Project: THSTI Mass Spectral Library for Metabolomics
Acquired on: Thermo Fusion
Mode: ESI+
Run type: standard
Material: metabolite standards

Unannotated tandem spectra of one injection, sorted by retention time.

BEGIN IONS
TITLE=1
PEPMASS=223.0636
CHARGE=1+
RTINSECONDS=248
52.930 428
54.049 378
91.956 458
131.988 683
209.012 999
END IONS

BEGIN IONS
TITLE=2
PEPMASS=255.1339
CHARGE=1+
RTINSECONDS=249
69.951 27
83.061 999
87.045 571
121.009 35
152.098 26
162.947 28
169.097 365
198.191 25
255.133 205
END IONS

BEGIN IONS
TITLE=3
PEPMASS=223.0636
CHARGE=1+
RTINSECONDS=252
55.943 279
87.896 235
100.934 212
120.075 253
121.012 221
131.988 440
196.978 339
209.013 999
END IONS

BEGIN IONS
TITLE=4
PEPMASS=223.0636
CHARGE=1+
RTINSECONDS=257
75.970 435
90.949 553
131.988 999
140.068 541
209.013 775
END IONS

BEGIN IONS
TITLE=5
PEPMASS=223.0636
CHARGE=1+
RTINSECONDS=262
50.989 477
69.911 472
75.976 505
78.068 510
86.939 533
91.956 694
131.987 999
209.012 839
END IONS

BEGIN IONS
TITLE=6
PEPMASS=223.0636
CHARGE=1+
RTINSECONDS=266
96.051 759
116.099 655
131.988 999
149.024 755
162.056 779
END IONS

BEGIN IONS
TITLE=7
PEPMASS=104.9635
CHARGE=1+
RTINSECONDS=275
50.996 29
54.930 29
56.917 29
58.082 29
59.955 35
81.001 135
88.973 39
90.948 110
91.058 999
93.037 63
95.017 175
95.050 124
96.996 205
103.055 31
END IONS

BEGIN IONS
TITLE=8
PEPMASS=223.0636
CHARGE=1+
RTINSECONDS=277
67.690 100
73.323 91
78.586 96
79.227 115
85.062 93
121.350 121
131.988 232
149.024 129
173.521 999
END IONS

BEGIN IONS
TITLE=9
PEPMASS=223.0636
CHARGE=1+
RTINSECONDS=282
90.948 819
131.987 999
196.831 885
211.920 705
END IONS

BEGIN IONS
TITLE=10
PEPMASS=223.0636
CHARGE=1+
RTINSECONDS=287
64.742 152
68.360 132
91.482 150
97.523 146
108.158 129
111.864 143
115.142 130
119.618 158
125.534 132
173.519 999
173.528 620
197.411 130
199.700 149
209.013 141
END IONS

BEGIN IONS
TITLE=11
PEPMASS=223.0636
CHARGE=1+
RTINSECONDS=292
62.942 563
77.080 524
77.100 515
100.940 505
158.966 649
159.013 637
209.014 999
END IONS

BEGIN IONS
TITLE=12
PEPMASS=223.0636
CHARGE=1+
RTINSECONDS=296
51.033 937
53.924 799
55.910 882
69.916 925
161.970 999
END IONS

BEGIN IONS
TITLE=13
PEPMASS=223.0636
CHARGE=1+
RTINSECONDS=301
61.926 154
76.086 135
86.237 145
104.399 120
104.822 128
111.155 132
173.518 999
173.527 689
END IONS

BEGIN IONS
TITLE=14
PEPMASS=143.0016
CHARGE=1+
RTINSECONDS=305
53.082 47
65.025 52
71.089 55
84.960 999
86.993 92
90.022 45
100.025 150
102.971 54
105.004 103
END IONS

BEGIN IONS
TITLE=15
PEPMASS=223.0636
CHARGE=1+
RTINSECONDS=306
54.787 77
70.153 62
70.834 73
91.409 59
97.430 64
131.988 73
173.524 999
END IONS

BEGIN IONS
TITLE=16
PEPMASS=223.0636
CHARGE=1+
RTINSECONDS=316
53.070 598
86.888 581
131.988 999
206.917 692
209.013 855
END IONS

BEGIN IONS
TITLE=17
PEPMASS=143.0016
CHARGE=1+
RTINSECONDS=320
71.043 61
84.960 999
86.993 114
100.025 76
102.971 91
105.004 164
113.965 63
END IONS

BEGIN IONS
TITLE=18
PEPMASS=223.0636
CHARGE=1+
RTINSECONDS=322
131.988 678
136.996 542
156.122 612
203.790 566
209.012 999
END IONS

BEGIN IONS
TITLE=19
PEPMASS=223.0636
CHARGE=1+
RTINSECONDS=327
55.408 605
68.826 556
84.691 480
90.045 611
112.416 580
114.508 565
120.491 568
131.988 914
173.519 999
178.738 568
220.426 545
END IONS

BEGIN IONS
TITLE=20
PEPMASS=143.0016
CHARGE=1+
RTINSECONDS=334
57.974 56
63.010 53
82.014 82
84.960 999
86.993 108
102.971 59
105.004 101
END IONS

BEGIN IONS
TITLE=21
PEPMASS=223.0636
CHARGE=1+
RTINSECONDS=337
51.259 514
53.215 468
59.966 553
62.511 457
62.657 474
67.292 452
74.920 493
77.299 448
105.154 435
131.988 519
173.519 999
173.527 984
END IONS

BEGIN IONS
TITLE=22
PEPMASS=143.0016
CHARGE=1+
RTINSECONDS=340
84.960 999
86.993 116
100.025 85
105.004 136
END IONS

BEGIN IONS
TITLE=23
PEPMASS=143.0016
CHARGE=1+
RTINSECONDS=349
84.960 999
86.993 116
102.971 71
105.004 121
137.947 51
END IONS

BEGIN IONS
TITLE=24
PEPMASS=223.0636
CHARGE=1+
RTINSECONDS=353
50.384 72
56.177 72
56.328 64
58.751 62
62.493 70
68.363 63
87.563 78
95.813 62
128.260 65
131.987 79
173.522 999
202.421 72
209.013 79
211.709 76
END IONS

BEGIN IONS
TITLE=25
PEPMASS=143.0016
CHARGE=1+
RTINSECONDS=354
78.021 50
84.960 999
86.993 120
105.004 265
111.048 51
END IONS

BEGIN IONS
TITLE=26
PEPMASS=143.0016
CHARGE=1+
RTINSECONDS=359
84.960 999
86.993 119
90.996 52
102.971 61
105.004 216
113.965 62
END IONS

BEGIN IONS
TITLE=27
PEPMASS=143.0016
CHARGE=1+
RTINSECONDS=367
84.960 999
86.993 117
100.025 75
105.004 131
121.913 59
140.046 58
END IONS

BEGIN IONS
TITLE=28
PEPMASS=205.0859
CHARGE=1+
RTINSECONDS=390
114.972 115
132.975 55
173.516 148
173.525 999
END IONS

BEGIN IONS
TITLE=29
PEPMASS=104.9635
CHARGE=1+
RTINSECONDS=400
54.984 40
66.922 40
79.022 43
81.001 135
91.058 999
93.037 54
95.016 340
95.050 42
96.996 213
END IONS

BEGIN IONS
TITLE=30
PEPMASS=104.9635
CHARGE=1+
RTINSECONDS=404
68.095 43
81.001 175
90.948 57
91.058 999
93.037 96
95.017 187
95.050 71
96.996 208
END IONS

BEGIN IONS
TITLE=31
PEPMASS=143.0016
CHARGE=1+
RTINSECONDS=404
83.987 50
84.960 999
85.988 56
86.993 101
105.004 164
END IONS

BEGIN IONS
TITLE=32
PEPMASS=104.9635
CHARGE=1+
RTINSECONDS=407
56.992 36
81.001 77
91.058 999
93.037 92
95.017 275
95.050 95
96.996 173
END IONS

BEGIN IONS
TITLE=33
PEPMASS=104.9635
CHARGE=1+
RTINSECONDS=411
50.992 39
62.089 49
81.001 91
86.092 41
90.948 53
91.058 999
93.037 71
95.017 164
95.050 72
96.996 197
END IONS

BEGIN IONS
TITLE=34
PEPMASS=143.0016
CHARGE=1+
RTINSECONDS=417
84.883 61
84.960 999
86.993 125
100.025 76
102.971 64
105.004 219
111.041 61
END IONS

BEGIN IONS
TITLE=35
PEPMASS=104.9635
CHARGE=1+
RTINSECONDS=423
52.942 40
81.001 83
91.058 999
93.037 141
95.017 176
95.050 69
96.996 163
103.055 41
END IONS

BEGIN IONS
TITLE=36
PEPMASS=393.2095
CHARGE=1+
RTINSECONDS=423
83.360 36
88.395 35
90.333 36
90.377 33
93.532 29
141.809 33
150.919 32
173.518 165
173.527 194
189.296 41
393.210 999
END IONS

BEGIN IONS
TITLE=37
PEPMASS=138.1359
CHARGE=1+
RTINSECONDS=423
68.045 46
70.959 51
79.055 254
81.071 860
81.096 42
82.074 53
90.948 108
91.045 46
93.071 196
95.086 999
96.090 72
104.964 78
END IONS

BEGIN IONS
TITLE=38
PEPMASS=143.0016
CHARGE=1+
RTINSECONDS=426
57.904 46
60.047 52
84.960 999
86.993 105
88.906 59
100.025 71
105.004 107
END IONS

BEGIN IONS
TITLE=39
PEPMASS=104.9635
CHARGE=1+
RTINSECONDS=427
72.040 47
81.001 186
91.058 999
93.037 99
95.017 307
95.050 104
96.996 220
END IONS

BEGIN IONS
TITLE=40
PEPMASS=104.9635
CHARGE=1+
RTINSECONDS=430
50.997 43
64.029 42
81.001 197
91.058 999
93.037 68
95.017 182
95.050 58
96.990 38
96.996 204
97.032 38
END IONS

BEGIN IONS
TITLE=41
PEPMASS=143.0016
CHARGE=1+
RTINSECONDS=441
51.069 52
84.960 999
86.993 122
100.025 100
105.004 195
END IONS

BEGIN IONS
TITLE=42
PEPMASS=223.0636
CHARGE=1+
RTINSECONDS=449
84.983 909
110.988 793
131.926 909
209.014 999
END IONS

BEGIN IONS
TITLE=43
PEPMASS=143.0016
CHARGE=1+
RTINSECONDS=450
84.960 999
86.993 125
100.025 87
105.004 211
137.143 51
END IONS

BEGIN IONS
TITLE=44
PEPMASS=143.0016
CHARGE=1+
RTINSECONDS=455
84.960 999
86.993 122
102.971 89
105.004 227
127.016 55
END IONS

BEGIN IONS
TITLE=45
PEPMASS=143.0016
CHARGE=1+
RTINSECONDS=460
84.960 999
86.993 227
102.971 66
105.004 255
END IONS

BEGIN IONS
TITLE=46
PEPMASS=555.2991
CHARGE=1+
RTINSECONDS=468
66.097 526
142.024 553
148.883 539
310.212 641
387.000 812
387.030 595
387.062 643
443.003 582
523.275 999
END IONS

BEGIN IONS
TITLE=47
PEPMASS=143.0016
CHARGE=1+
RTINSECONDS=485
84.960 999
86.993 151
93.997 63
100.025 120
105.004 163
115.021 56
END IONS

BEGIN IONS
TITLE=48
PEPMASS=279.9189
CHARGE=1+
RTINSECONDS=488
68.885 32
95.016 32
115.922 34
128.028 31
149.023 999
150.028 58
219.058 121
226.015 33
END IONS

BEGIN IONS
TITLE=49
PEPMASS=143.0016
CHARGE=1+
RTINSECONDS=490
84.960 999
86.993 313
100.025 118
101.026 62
102.971 89
105.004 131
113.964 64
END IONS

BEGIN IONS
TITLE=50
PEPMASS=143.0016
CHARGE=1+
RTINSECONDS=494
82.014 67
84.960 999
86.993 238
105.004 262
108.975 69
127.975 56
END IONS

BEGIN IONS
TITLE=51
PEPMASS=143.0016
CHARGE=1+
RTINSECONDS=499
52.979 57
69.922 60
84.957 129
84.960 999
86.993 93
100.025 89
105.004 292
106.005 77
END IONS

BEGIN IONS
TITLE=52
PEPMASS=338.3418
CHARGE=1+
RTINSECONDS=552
95.086 74
97.102 68
122.057 49
160.802 53
203.821 50
253.160 49
261.082 82
279.091 999
297.101 362
END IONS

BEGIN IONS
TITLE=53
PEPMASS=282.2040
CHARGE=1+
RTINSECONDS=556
56.977 26
62.017 26
114.962 39
134.098 286
211.137 125
212.863 32
226.900 26
250.178 999
251.182 36
275.864 37
END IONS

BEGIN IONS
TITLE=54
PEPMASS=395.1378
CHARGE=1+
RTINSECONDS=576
105.006 131
106.961 136
115.079 128
161.109 150
176.217 160
293.073 149
311.082 265
349.134 567
367.142 999
END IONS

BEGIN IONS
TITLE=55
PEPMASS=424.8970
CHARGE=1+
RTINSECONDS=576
51.075 50
66.962 55
79.050 48
90.977 999
99.026 51
110.072 51
200.216 53
220.935 457
232.929 73
299.992 57
338.733 57
END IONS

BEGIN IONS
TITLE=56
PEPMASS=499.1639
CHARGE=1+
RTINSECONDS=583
90.977 392
98.976 551
124.991 412
143.002 999
158.964 430
161.012 363
185.012 854
233.051 206
251.059 385
259.064 454
277.074 493
295.088 205
365.094 207
453.159 440
END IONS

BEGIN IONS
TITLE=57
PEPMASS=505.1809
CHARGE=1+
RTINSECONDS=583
437.194 999
438.198 104
END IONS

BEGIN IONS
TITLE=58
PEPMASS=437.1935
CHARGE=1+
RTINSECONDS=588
61.023 13
81.007 13
90.977 22
93.898 12
108.054 11
142.980 11
247.931 12
303.121 131
385.887 13
385.917 14
437.197 999
END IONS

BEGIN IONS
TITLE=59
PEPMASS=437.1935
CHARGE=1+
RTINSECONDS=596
52.926 19
90.977 45
275.861 20
303.123 84
353.761 20
437.197 999
END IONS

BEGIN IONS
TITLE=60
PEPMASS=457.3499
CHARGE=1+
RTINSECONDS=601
114.897 53
153.878 47
176.090 51
243.780 45
252.075 50
315.181 44
335.392 50
399.311 52
457.349 999
END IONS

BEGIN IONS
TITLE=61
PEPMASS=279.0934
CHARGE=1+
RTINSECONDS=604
80.949 120
84.961 233
95.050 35
149.025 999
158.930 249
176.939 98
186.924 65
201.049 193
204.936 152
219.059 995
232.930 54
239.131 35
259.856 36
279.096 635
END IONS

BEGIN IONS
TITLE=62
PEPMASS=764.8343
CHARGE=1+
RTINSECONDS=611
90.977 235
123.926 41
158.965 52
220.934 375
288.922 999
360.145 40
387.147 53
401.114 43
537.937 45
708.255 42
END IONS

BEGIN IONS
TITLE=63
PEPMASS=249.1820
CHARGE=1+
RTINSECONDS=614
58.046 445
84.960 999
98.976 833
109.911 489
127.929 400
138.844 464
188.793 481
192.912 521
198.771 415
241.241 444
249.185 588
END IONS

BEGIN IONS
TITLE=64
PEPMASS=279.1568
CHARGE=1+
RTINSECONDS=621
80.949 136
84.960 169
149.023 999
158.928 175
176.940 115
186.924 77
201.048 111
204.935 93
219.057 462
232.930 78
END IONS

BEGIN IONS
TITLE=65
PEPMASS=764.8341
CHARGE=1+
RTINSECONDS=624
80.017 40
90.977 207
158.965 61
164.061 41
185.189 35
209.971 38
220.935 397
226.953 44
288.922 999
311.343 37
358.404 45
547.545 43
713.548 38
717.534 41
END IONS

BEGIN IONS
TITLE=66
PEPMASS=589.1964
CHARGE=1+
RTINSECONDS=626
90.977 62
199.974 27
216.242 26
220.935 47
318.741 26
364.078 27
386.970 37
387.006 39
415.736 29
438.953 26
461.814 27
589.197 999
END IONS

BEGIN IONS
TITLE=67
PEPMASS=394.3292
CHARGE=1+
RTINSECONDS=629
89.094 899
117.104 970
232.930 978
286.098 999
END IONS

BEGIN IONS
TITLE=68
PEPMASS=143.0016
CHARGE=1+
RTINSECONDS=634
58.968 56
75.046 47
82.014 51
84.960 999
86.993 204
100.025 210
105.004 280
113.964 107
116.973 43
END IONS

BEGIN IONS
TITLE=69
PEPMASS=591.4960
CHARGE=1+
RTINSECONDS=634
90.977 999
91.018 231
184.217 248
186.088 242
220.936 343
269.312 235
286.744 251
288.923 277
290.887 242
313.275 319
386.775 292
538.659 277
569.079 242
591.499 313
END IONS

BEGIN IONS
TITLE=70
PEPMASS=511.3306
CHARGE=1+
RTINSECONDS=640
90.977 124
167.002 28
185.012 350
203.023 999
217.038 58
220.934 24
221.033 341
325.168 235
343.179 814
344.182 72
357.195 54
361.190 87
END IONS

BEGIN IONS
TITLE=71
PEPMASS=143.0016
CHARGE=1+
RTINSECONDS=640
69.095 37
82.014 47
84.960 999
86.993 239
87.994 45
100.025 77
102.971 57
105.004 209
114.864 40
116.973 62
118.036 48
133.874 38
END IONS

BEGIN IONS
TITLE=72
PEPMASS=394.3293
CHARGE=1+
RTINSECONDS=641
75.000 789
89.994 893
145.959 961
150.040 975
362.757 958
386.923 828
386.985 999
END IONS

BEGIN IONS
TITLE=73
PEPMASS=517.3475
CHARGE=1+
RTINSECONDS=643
90.054 36
90.977 221
158.965 45
190.940 36
284.301 44
309.206 149
386.837 36
449.360 999
450.368 175
END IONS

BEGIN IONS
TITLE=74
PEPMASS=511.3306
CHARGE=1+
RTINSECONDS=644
90.977 51
167.002 38
185.012 313
203.023 999
217.038 76
221.033 275
325.169 217
343.179 825
344.183 78
357.194 64
361.190 85
END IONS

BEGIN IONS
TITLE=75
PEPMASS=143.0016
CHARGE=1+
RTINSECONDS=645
55.981 49
84.960 999
86.993 271
100.025 148
102.971 69
105.004 290
113.964 65
128.020 48
END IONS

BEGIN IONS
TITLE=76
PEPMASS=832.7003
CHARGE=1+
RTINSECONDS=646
220.936 73
288.922 233
360.324 999
361.330 98
386.900 20
406.329 686
407.333 59
449.365 74
END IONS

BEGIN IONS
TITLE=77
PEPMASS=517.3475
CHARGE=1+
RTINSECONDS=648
53.988 31
88.927 31
89.035 30
90.977 155
158.965 46
191.036 29
221.954 37
309.205 65
386.960 32
438.528 35
439.063 35
449.360 999
450.367 55
END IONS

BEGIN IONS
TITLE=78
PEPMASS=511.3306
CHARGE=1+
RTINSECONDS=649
90.977 54
185.012 353
203.023 999
204.026 21
217.038 58
221.033 254
325.169 245
343.179 817
344.183 62
357.195 41
361.189 70
END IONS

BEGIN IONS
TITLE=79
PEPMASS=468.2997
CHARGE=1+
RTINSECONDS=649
70.903 20
90.977 20
204.970 25
314.861 21
376.289 485
377.296 41
381.695 20
394.299 999
395.306 121
422.298 115
END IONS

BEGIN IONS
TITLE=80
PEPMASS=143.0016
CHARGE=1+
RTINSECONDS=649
84.960 999
86.993 227
100.025 85
102.971 48
103.913 37
105.004 170
106.005 50
113.965 56
116.973 43
END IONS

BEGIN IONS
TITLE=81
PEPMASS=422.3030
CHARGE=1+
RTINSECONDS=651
90.977 237
120.040 139
156.127 121
187.009 137
205.849 111
376.292 559
394.300 999
395.304 120
END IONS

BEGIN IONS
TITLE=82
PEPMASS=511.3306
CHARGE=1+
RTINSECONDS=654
66.986 23
90.977 142
158.965 24
185.012 352
203.023 999
217.039 44
220.935 32
221.033 297
325.169 218
343.179 962
344.183 34
357.196 37
361.193 38
386.473 23
END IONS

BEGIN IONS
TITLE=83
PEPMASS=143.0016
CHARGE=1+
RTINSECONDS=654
51.012 37
58.983 35
82.014 41
84.960 999
86.993 122
93.929 40
100.025 82
102.971 60
105.004 217
113.965 81
116.973 37
118.036 43
END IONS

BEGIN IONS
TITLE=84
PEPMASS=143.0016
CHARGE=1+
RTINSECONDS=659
84.960 999
86.993 205
100.025 57
105.004 236
116.972 53
END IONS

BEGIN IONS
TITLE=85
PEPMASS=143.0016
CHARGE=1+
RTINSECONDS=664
77.958 36
84.960 999
86.993 174
90.948 72
100.025 170
105.004 212
123.014 46
END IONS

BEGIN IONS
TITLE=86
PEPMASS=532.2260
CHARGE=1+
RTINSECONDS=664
83.103 52
90.977 96
95.086 88
267.814 53
295.948 50
319.301 64
358.308 999
360.326 259
376.319 105
386.726 54
517.882 53
END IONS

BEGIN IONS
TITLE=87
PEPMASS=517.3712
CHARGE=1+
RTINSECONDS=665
61.087 9
90.977 20
375.397 10
412.361 8
449.364 18
517.371 999
END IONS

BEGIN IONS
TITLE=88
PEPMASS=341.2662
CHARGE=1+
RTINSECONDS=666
56.023 49
69.903 53
80.948 107
86.992 49
88.076 154
90.977 272
102.092 265
151.031 59
210.990 70
272.297 73
341.267 999
END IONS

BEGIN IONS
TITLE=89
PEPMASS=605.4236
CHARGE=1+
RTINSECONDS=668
90.977 16
92.064 11
192.031 12
312.899 13
322.686 13
386.812 12
386.843 15
475.452 13
495.809 15
598.584 13
605.424 999
END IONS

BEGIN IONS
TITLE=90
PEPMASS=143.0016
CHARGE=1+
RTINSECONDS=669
82.014 49
83.015 40
84.960 999
86.993 200
98.037 35
100.025 139
105.004 222
113.964 44
118.968 46
END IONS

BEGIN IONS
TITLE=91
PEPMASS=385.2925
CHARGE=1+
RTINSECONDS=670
87.112 22
122.879 23
159.033 31
168.199 23
183.063 22
185.012 119
199.028 187
203.023 122
217.038 999
218.041 21
231.053 68
235.049 260
368.395 25
385.293 994
END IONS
